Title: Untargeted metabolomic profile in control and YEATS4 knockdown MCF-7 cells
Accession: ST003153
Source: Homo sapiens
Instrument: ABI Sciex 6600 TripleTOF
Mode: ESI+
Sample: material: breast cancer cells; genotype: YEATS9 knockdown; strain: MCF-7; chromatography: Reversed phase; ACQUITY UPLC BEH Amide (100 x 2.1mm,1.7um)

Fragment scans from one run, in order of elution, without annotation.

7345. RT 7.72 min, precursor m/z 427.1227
72.0822  27
86.0991  126
104.1097  27
184.9714  22
198.0941  21
244.0507  999
350.0356  185
368.0492  185
409.1106  87
427.1219  37

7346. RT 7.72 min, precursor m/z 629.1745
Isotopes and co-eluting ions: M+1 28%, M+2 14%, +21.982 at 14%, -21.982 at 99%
72.0810  25
86.0991  25
104.1125  25
112.0521  25
146.9846  88
184.0741  140
206.0610  999
244.0441  203
350.0383  49
368.0492  42
409.1049  25
531.0995  34

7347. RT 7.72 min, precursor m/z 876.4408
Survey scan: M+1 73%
46.0035  23
54.9907  23
70.0657  23
131.1166  23
184.0818  45
204.0947  23
206.0650  23
224.1059  23
294.9659  23
353.2006  23
358.1942  23
359.8558  11
367.1519  23
406.2107  23
431.4168  23
495.3039  23
551.8252  23
568.3114  23
625.6809  23
749.3904  23
778.9811  23
815.3209  23
833.4261  23
858.4206  23
859.4173  62
872.4940  23
873.7440  23
876.4380  999

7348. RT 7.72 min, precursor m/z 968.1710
184.0798  538
242.1290  359
243.1251  359
261.1534  359
269.2850  359
303.0581  359
341.1997  359
367.1546  359
368.1786  359
374.1868  999
375.1824  359
410.8408  359
445.2187  359
455.2711  359
590.3551  359
627.3342  896
628.3307  359
728.8315  359
761.9383  359
828.3988  359
832.4568  359
846.1245  359
851.4965  359
859.4379  359
863.0137  359
870.1295  359
876.2175  359
876.4504  896

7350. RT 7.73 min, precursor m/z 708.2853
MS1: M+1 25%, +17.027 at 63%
43.9779  89
104.1097  89
126.0633  89
138.0583  179
143.0818  89
163.0689  89
168.0706  134
175.8304  89
176.7877  45
184.0837  134
185.0612  45
186.0836  134
201.7684  45
204.0907  999
211.1272  45
222.1054  627
325.1172  45
356.0350  45
357.1815  45
365.0518  45
366.1535  223
367.1573  89
373.6595  45
377.0139  45
384.1697  223
528.2209  134
643.5522  89
690.2801  89

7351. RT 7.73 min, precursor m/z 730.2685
70.0669  65
178.1001  22
184.0856  87
185.9072  22
194.2460  22
204.0967  43
206.0610  43
222.1054  22
256.1381  43
258.0489  22
262.0671  22
263.8972  22
269.8111  22
272.0989  43
272.8459  22
285.9436  43
295.1252  22
304.8075  22
310.0091  22
312.3767  22
328.2491  22
333.9389  22
351.8127  22
352.1396  22
367.1546  87
529.5266  43
632.1235  43
730.2588  999

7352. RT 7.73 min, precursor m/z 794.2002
70.0716  202
104.1097  135
155.0895  67
159.0914  67
181.0738  67
182.8730  67
184.0798  403
212.1126  135
235.7726  67
276.1593  67
367.1546  999
382.9147  67
410.1545  135
422.2159  67
426.7125  135
442.0573  67
442.1991  67
461.1855  67
468.8163  67
470.8817  67
527.2685  135
548.1536  67
550.2483  67
553.2986  67
566.7479  135
696.0967  135
730.2588  388
760.3873  135

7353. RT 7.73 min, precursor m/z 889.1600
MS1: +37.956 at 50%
70.0645  176
72.0798  88
86.0978  132
120.0815  88
184.0798  302
294.7366  88
315.6640  88
351.2251  88
352.1291  88
367.1519  220
429.2652  88
484.7824  88
493.2542  88
524.0753  176
529.2809  88
542.0899  132
559.3015  88
565.1063  88
569.0085  88
583.3350  88
616.1556  88
620.3350  88
626.1732  88
638.1055  132
657.3514  88
669.9323  88
854.5051  132
889.1485  999

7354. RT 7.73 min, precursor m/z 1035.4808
50.9492  666
86.0978  666
184.0818  666
334.3730  333
334.9052  333
336.3419  333
337.2291  333
339.3668  333
341.3451  333
343.0687  333
350.1855  666
359.2110  666
367.1465  666
373.1870  666
421.2289  666
572.2582  666
624.8304  666
736.0886  666
812.3501  666
818.4661  666
871.5395  666
884.4904  666
889.4293  999
937.6452  666
938.1358  666
970.9515  666
992.0543  666
1026.9714  666

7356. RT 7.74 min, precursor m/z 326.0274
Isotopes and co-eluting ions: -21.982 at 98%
59.0514  182
86.0978  694
88.0425  182
97.0301  272
98.0322  272
99.0897  91
101.9996  91
102.8787  91
104.1125  272
109.9157  91
112.1429  91
113.0421  91
114.0424  91
124.0877  91
129.0744  91
137.9295  91
138.0385  91
146.8092  91
146.9812  993
164.9821  182
168.9664  91
174.9798  91
177.1299  91
184.0799  681
185.0880  454
206.0590  999
206.9981  272
266.0728  954

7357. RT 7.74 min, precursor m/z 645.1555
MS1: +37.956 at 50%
70.0657  111
84.0433  74
90.9032  74
104.1082  74
179.0597  74
184.0818  148
209.0149  74
222.0384  74
231.0533  185
242.9980  74
267.0021  111
274.7458  74
288.0745  74
297.9615  74
325.3858  74
332.0540  74
348.0795  74
367.1438  74
372.0503  74
387.0647  875
441.0739  380
463.6818  74
498.1040  74
514.1365  74
516.1077  999
570.1321  185
627.1406  430
645.1576  862

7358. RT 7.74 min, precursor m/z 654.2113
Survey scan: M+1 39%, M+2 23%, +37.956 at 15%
130.0551  16
171.0811  136
177.0363  27
184.0760  21
206.0670  16
211.0210  21
231.0555  21
235.0266  21
330.0850  16
332.1077  16
346.0661  16
355.0863  107
381.1100  57
421.0991  54
433.0969  21
484.1359  71
487.1183  39
507.1624  21
508.1472  43
525.1633  284
534.1581  38
550.1461  65
562.1535  121
595.1796  21
619.1734  47
636.2111  79
637.1899  113
654.2096  999

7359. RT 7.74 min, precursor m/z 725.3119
40.9750  94
70.0645  187
96.9913  94
104.1111  94
136.0773  94
138.0616  94
159.0949  94
163.0671  94
168.0688  140
171.0756  94
184.0780  187
186.0778  140
199.1122  94
204.0927  805
222.1075  999
302.3197  94
348.1451  94
366.1508  234
381.1045  94
384.1670  297
407.9801  94
421.0933  94
525.1633  140
528.2112  234
546.2206  234
654.2024  281
690.2801  234
708.2930  234

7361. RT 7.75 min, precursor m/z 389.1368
71.0751  40
84.0897  40
86.1004  80
104.1097  327
111.0487  40
122.0748  80
128.0800  40
129.0601  60
130.0983  40
146.9880  315
152.0608  100
206.0670  999
225.1465  80
255.1426  40
273.1571  40
389.1412  40

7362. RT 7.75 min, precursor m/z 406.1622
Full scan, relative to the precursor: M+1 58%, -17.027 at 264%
61.9701  61
82.0569  61
84.0510  123
85.0331  61
86.1017  61
93.0001  61
98.0322  61
102.0607  123
104.1082  123
121.1280  61
130.0518  572
147.0783  61
148.0651  999
150.0572  61
164.1114  61
168.0743  184
184.0741  246
185.0804  61
196.0739  123
206.0630  344
214.0841  246
241.0892  123
259.1021  123
259.2944  123
260.0802  307
277.1036  307
343.1208  123
406.1569  123

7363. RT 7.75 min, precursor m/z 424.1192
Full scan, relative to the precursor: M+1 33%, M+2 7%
84.0459  42
85.0162  28
97.0315  42
114.0079  28
116.0215  28
130.0551  86
144.0163  28
156.0132  88
157.0030  28
162.0260  69
174.0237  135
175.0114  42
179.0541  28
186.0356  28
189.0341  28
190.0208  28
192.0390  999
206.0630  42
214.0204  534
231.0512  69
232.0370  89
241.0368  132
259.0500  792
260.0326  216
277.0592  162
278.0449  42
295.0672  112
349.0818  130

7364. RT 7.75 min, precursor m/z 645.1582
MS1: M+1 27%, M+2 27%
179.0597  97
184.0780  97
190.0286  97
192.0370  243
192.2338  49
206.0690  49
209.0108  97
214.0224  146
231.0576  146
232.0435  49
241.0238  49
245.0793  49
257.0836  49
259.0455  195
260.0258  97
263.0236  49
267.0044  97
274.1172  97
276.1476  49
277.0615  97
372.0449  97
387.0536  999
441.0768  331
498.1009  97
516.1077  684
570.1119  243
627.1406  325
645.1611  643

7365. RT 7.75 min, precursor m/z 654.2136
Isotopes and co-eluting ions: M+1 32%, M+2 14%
84.0459  12
130.0583  9
171.0811  130
177.0363  33
231.0469  15
235.0244  12
332.1026  22
355.0810  61
358.0692  12
381.1018  40
421.1049  62
433.1027  15
459.1265  15
466.1211  15
484.1390  60
487.1153  40
507.1624  12
508.1409  35
516.1205  12
525.1633  237
534.1483  31
550.1560  65
562.1402  105
595.1693  12
619.1769  36
636.2005  60
637.1899  116
654.2132  999

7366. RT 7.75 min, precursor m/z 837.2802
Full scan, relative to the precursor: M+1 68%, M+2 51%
70.0657  107
72.0822  50
86.0991  33
136.0806  50
143.0196  33
159.0984  33
171.0885  33
184.0780  999
233.1430  33
294.1843  50
348.0795  33
349.2053  33
358.0586  33
367.1573  33
487.0966  33
507.1498  33
525.1698  113
529.1677  50
534.1581  50
550.1428  33
562.1535  50
619.1699  33
636.2005  33
637.1828  95
654.2096  434
705.8789  33
820.2482  50
837.2809  350

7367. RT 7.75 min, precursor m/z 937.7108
70.0669  409
71.0680  272
72.0810  272
132.1114  272
173.0314  272
184.0799  545
392.2440  272
448.2782  272
456.3512  272
520.2570  272
562.8435  272
591.3526  272
644.3439  272
649.0436  272
653.3508  272
654.1988  272
655.0474  409
655.4072  545
655.8929  681
656.3789  272
693.0521  409
707.3695  272
718.9136  999
719.4300  681
719.9163  545
735.4177  272
818.4781  409
837.3013  409

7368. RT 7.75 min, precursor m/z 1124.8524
184.0799  301
328.2313  301
655.9001  201
718.9174  401
719.4262  669
719.9277  201
736.4395  201
782.9518  201
783.9588  201
818.4741  201
818.9848  502
821.1259  201
831.4880  201
865.9227  201
904.3242  201
982.0756  201
982.5689  201
991.5762  201
1010.3217  201
1010.8265  201
1024.8557  201
1042.3593  301
1042.5725  401
1042.8403  401
1121.2363  301
1121.4340  999
1121.6316  502
1121.8529  502

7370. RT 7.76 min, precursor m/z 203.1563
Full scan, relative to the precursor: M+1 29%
46.0693  31
57.0491  23
70.0668  999
71.0609  210
72.0822  44
86.1017  39
88.0900  39
104.1111  31
116.0760  114
118.9231  65
126.1043  23
148.9677  23
158.1373  69
162.9540  97
203.1581  23

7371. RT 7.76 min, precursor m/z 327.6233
56.0504  29
74.0075  114
76.0403  96
84.0459  999
85.0512  25
96.0455  33
102.0578  35
110.0631  37
116.0593  29
130.0534  498
131.0474  42
136.0494  21
140.0220  50
142.0364  65
153.0728  21
170.0312  65
171.0829  386
172.0807  26
177.0401  138
179.0541  45
211.0822  36
214.1231  37
227.0567  26
231.0533  47
235.0308  31
243.0549  87
245.0638  94
257.0880  25

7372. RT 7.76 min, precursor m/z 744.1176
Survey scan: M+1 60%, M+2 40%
70.0680  260
84.0484  208
102.0578  104
130.0582  208
136.0674  208
159.0949  156
169.0961  104
170.0349  104
171.0884  208
184.0741  156
189.0901  104
200.0592  104
232.0927  156
243.0417  104
349.1343  104
410.0434  156
428.0489  104
451.0885  104
490.0227  104
508.0236  371
517.5773  104
520.4780  104
524.0784  260
563.6605  104
576.8259  104
586.3325  104
604.0512  999
622.0652  400

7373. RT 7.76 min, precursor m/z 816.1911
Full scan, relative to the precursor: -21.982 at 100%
70.0657  454
72.0833  227
86.0978  227
183.1562  227
184.0798  227
185.0784  227
217.1485  227
265.7382  113
268.1699  113
270.8207  113
275.2095  113
278.1526  113
278.9196  113
280.1767  227
285.1124  113
294.1939  227
367.1519  999
371.6844  227
389.1383  227
435.1348  113
446.2185  113
448.3406  227
449.2993  113
469.1084  454
539.2859  227
562.5167  227
614.1757  227
622.0862  227

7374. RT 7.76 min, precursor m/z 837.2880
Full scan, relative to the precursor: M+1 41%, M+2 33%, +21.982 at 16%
70.0657  68
72.0833  51
86.1004  34
136.0805  34
184.0779  999
249.9789  34
266.1553  34
313.1595  34
367.1519  34
478.2445  34
491.0779  34
512.2516  34
529.1741  34
588.8023  34
600.9397  34
654.2202  85
788.3364  34
816.4809  34
820.2802  68

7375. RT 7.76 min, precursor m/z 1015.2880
70.0668  32
81.0694  32
86.1017  32
141.0983  32
184.0798  79
302.2244  32
367.1491  32
392.4165  32
569.0084  32
569.3470  32
691.4288  32
811.5450  32
837.2929  32
852.5054  236
853.0184  84
853.5110  79
853.9997  32
859.4418  32
884.7661  32
902.0348  32
902.5456  32
916.5237  32
930.5449  101
931.0638  112
931.5569  47
932.0375  32
980.1121  63
1015.2949  999

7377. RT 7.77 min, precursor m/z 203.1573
46.0655  89
70.0668  999
71.0609  390
72.0822  36
86.1030  28
88.0887  124
115.0893  28
116.0760  141
118.9247  28
125.0020  28
126.1059  28
158.1338  122
162.9558  55

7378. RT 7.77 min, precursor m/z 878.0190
70.0680  504
72.0833  310
86.0991  256
245.1430  154
373.2114  256
520.2825  256
526.3136  154
547.3214  154
564.3147  154
573.8427  256
574.3477  154
590.3140  154
611.3682  256
633.3712  380
634.3796  154
689.3940  154
703.9124  154
717.9266  999
718.4162  409
718.9286  154
746.4577  517
747.4794  205
766.6588  154
766.8650  154
767.0596  205
767.4606  154
802.4505  154
803.4779  205

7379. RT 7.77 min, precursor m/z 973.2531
70.0657  151
184.0836  302
186.0835  226
367.1465  151
378.8197  151
411.7527  151
533.7943  151
583.3281  151
609.1359  151
649.1365  151
666.1472  586
717.9191  302
746.4462  151
752.1744  151
796.5732  151
817.2321  151
826.1350  151
832.1728  151
863.9220  151
875.1859  151
875.3481  151
919.0442  226
933.3036  226
933.5440  302
933.8017  226
956.2235  999
958.3281  377
958.5717  226

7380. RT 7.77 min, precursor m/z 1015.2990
70.0633  43
72.0822  43
81.0694  43
86.1004  43
109.1039  43
169.1052  43
173.9032  43
184.0855  85
206.0650  43
297.1615  43
367.1465  64
427.1102  43
568.6664  64
569.0084  64
583.2297  43
586.2610  43
852.5054  325
853.0143  149
853.5151  85
930.5364  134
931.0509  155
956.2409  64
973.5236  85
980.0769  64
980.5873  64
1006.7732  64
1012.5786  64
1015.2859  999

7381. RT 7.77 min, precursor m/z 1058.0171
184.0817  31
199.2311  21
204.0906  21
367.1572  21
373.1978  21
476.9270  21
520.2761  21
566.2961  21
577.9538  21
621.7252  21
746.4539  21
776.5510  21
804.4821  21
852.5218  21
858.4698  21
871.4605  21
952.5721  21
960.1083  21
1015.3083  41
1015.4382  79
1015.5860  216
1015.7203  120
1015.8771  51
1054.0161  31
1054.4222  104
1054.6367  96
1054.8375  41
1058.0168  999

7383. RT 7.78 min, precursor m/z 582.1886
184.0818  400
199.0765  66
203.2163  66
206.0590  66
208.0773  66
209.0718  131
209.8060  66
221.8375  66
228.7563  66
231.0513  262
235.0396  131
241.9105  66
250.0990  131
252.0185  66
258.0670  397
274.1150  131
308.0993  197
309.0819  131
340.0818  197
355.0917  790
409.0908  197
436.1234  131
453.1386  397
484.1422  262
547.1539  197
564.1747  131
565.1666  328
582.1851  999

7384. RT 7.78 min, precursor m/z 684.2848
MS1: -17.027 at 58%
70.0657  77
85.0305  128
86.1004  51
91.0426  51
127.0404  51
145.0520  231
163.0635  563
164.0718  26
167.9304  26
173.1739  26
184.0799  51
206.0671  26
211.0394  26
218.1293  26
221.0887  26
271.0869  51
281.0620  51
289.1155  51
324.1727  51
325.1223  999
341.0310  51
355.0970  128
429.1110  201
537.1246  51
538.1445  51
555.1680  51
582.1851  51
586.1184  51

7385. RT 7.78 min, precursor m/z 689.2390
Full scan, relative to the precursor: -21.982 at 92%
70.0669  116
104.1126  58
172.0549  29
184.0818  116
201.1341  29
210.9026  29
215.1403  29
224.8429  29
232.0928  29
234.1226  29
236.0080  29
249.9079  29
281.7504  29
283.1180  29
325.1400  58
358.0666  29
365.0814  29
367.1520  29
401.9393  29
411.9041  58
429.0877  29
441.3721  29
443.0005  29
541.5601  58
591.1101  58
594.1276  58
684.2270  58
689.2320  999

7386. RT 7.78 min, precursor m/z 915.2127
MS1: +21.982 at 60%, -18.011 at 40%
70.0645  25
72.0858  25
179.0617  25
184.0837  61
186.0759  25
280.1768  25
308.1042  277
367.1574  25
522.7508  25
531.8513  25
583.0840  84
614.1237  25
620.2826  25
641.6357  25
650.7491  25
689.2431  37
712.1208  999
742.3973  25
912.6522  25

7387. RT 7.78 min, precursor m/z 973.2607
70.0680  150
184.0818  226
243.1383  75
308.1042  226
318.1985  150
346.8170  75
348.0717  75
350.4329  75
357.0754  75
357.2693  75
361.0940  75
366.7293  75
367.1466  75
368.1436  75
378.1528  75
409.2614  75
422.6782  75
430.0606  75
448.2426  150
627.3414  150
649.1476  150
666.1801  150
712.1321  301
915.2311  150
915.6606  150
955.2290  226
956.2239  999
973.2565  559

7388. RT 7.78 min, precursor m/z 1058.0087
184.0799  30
318.6549  10
324.8614  10
326.8579  10
337.1440  10
340.2296  10
343.2068  10
345.1570  10
348.3366  10
385.7967  20
496.1238  10
567.5579  10
571.1158  10
579.9796  10
602.7293  20
729.4275  20
746.4465  20
793.7282  20
973.2653  20
973.5415  20
978.7227  20
1006.3411  20
1013.5676  20
1054.4319  186
1054.6189  123
1054.8243  30
1055.1621  20
1058.0219  999

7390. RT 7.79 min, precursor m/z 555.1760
49.9917  333
54.9907  333
99.0604  333
104.1068  666
104.9143  333
130.0487  333
137.1302  333
153.0259  333
177.0327  333
184.9925  333
202.0959  333
207.0770  333
231.0577  999
277.7544  333
297.0865  666
321.6700  333
323.1563  333
351.0962  333
364.1958  285
408.0937  333
409.0880  333
426.1322  666
436.7106  333
468.4879  333
477.6671  333
480.1214  333
537.1702  333
538.1510  333

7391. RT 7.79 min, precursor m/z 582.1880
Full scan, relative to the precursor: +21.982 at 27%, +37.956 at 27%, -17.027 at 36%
56.9324  69
76.0428  69
129.0761  69
130.0535  69
146.8347  69
177.0364  69
179.0635  69
184.0799  274
202.8518  69
209.0616  137
211.0210  69
231.0513  137
235.0223  137
250.1035  137
297.0768  137
308.1018  137
309.0819  137
322.0633  137
355.0917  521
409.1050  206
426.1351  137
436.1147  206
453.1416  423
484.1360  206
547.1638  137
564.1747  137
565.1599  274
582.1918  999

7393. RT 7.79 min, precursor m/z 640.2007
136.0675  238
165.7991  79
177.0345  318
178.0307  79
184.0704  79
186.0548  79
199.0864  79
209.0007  79
231.0555  159
232.0906  238
355.0891  999
409.1079  318
421.1078  238
428.0578  318
473.0923  159
484.1329  573
494.1381  159
508.0143  159
524.0754  238
538.1575  318
542.1162  238
548.1373  159
550.1462  159
595.1729  318
604.0515  159
613.1837  755
623.1666  318
640.2090  482

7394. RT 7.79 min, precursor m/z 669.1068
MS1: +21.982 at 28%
72.0846  500
163.0581  250
184.0742  750
206.0610  500
226.1345  250
254.9923  250
260.9944  250
266.9562  500
274.1103  500
279.0089  250
288.9865  250
289.8735  250
294.1820  250
302.0926  250
309.6875  250
313.0602  250
320.9722  750
322.0053  250
342.9022  250
355.0970  250
364.0322  250
367.1412  250
377.9834  250
396.0079  999
421.0357  250
428.0374  250
438.4481  250
651.0790  500

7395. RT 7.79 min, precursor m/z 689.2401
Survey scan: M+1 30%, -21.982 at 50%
72.0870  38
150.8329  38
168.0688  38
184.0894  38
194.9087  38
202.2198  38
206.0469  38
246.1982  38
260.9808  38
263.8630  38
291.1215  38
299.0154  38
352.1819  38
367.1601  38
389.0443  38
396.0023  38
397.2366  77
408.9771  38
414.1833  38
420.8339  38
425.8276  38
432.1002  77
433.0560  38
435.1496  38
573.6072  77
669.0997  77
675.4985  77
689.2431  999

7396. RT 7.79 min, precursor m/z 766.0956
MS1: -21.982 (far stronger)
70.0669  164
71.9796  82
184.0799  164
185.0785  164
211.0925  82
232.0906  246
272.8855  82
297.1616  82
314.9778  82
318.1233  82
321.6649  82
326.1190  82
330.0748  164
353.1928  82
373.2332  82
389.0359  82
392.9709  82
394.9431  246
398.1054  82
406.7349  82
432.0155  246
490.9722  246
528.0531  164
530.0055  515
626.0432  999
644.0373  539
685.3892  164
689.2505  164

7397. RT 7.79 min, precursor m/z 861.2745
70.0692  269
206.0751  135
239.1511  135
294.1868  135
310.0190  135
327.3663  135
328.9778  135
343.1677  135
355.0785  135
367.1493  135
394.9319  135
417.2063  135
433.2403  135
434.2589  135
439.1782  135
464.7538  135
472.2094  135
508.4103  135
512.6208  135
522.7090  135
530.0055  403
530.4327  135
584.4083  135
587.8174  135
590.3484  135
600.5817  135
626.0361  269
861.2766  999

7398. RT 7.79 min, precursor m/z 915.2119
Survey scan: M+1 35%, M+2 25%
70.0680  22
162.0225  22
179.0541  22
184.0799  22
308.1042  289
367.1574  22
420.1307  33
583.0739  45
712.1284  999
833.7631  22
860.4354  22
860.7735  22
861.1240  22
861.4746  22

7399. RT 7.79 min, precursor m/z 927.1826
183.1487  58
184.0799  999
196.9762  58
199.1122  58
210.2011  58
234.2882  58
256.1561  58
256.8876  58
272.0410  58
284.1570  58
308.1117  116
417.2522  58
429.7954  58
466.2335  58
470.8239  58
515.2525  58
520.5039  58
534.8438  58
541.2429  58
660.2192  58
712.1321  661
805.1323  290
835.4521  116
861.1364  116
861.3261  116
915.2482  116
915.5075  174
927.1830  289

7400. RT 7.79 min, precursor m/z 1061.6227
45.0326  200
79.0375  200
86.0978  400
86.8990  400
126.1186  200
184.0799  799
226.2528  200
279.0676  200
281.1139  200
324.2993  200
373.1925  200
381.1348  200
408.1562  200
478.1556  200
563.9244  200
572.7863  200
626.3174  200
642.2944  200
709.1911  200
727.4627  200
753.4395  200
772.2806  200
792.1334  200
795.6695  200
812.3823  200
927.1573  400
1026.2512  400
1061.6133  999

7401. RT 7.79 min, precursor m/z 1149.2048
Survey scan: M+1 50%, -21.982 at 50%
184.0875  101
274.1126  51
275.9025  51
320.0312  51
363.3970  51
368.1275  51
369.1501  51
376.8066  51
400.8103  51
412.2236  51
461.5327  51
524.0787  51
542.0933  202
562.0170  51
571.9793  51
585.2545  51
633.0603  51
656.2603  51
678.3944  51
718.0022  101
732.3188  51
745.0994  101
800.9308  51
946.1293  999
1061.3981  152
1061.6271  101
1061.8469  152
1062.0117  101

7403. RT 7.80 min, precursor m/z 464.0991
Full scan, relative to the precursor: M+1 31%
162.0832  21
252.0830  999

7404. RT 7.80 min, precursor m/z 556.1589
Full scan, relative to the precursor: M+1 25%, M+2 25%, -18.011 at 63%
122.0298  81
133.0888  81
145.0638  81
150.0795  81
155.0841  81
155.8657  81
162.0760  163
177.0363  163
181.0510  81
184.0836  81
192.0623  81
198.2484  81
206.0790  163
231.0489  244
234.0751  163
235.0200  81
236.7662  81
249.0709  81
252.0853  999
255.0168  81
258.0646  81
265.0398  81
272.9340  81
298.0560  407
352.0656  163
409.0990  163
427.1159  573
481.1161  163
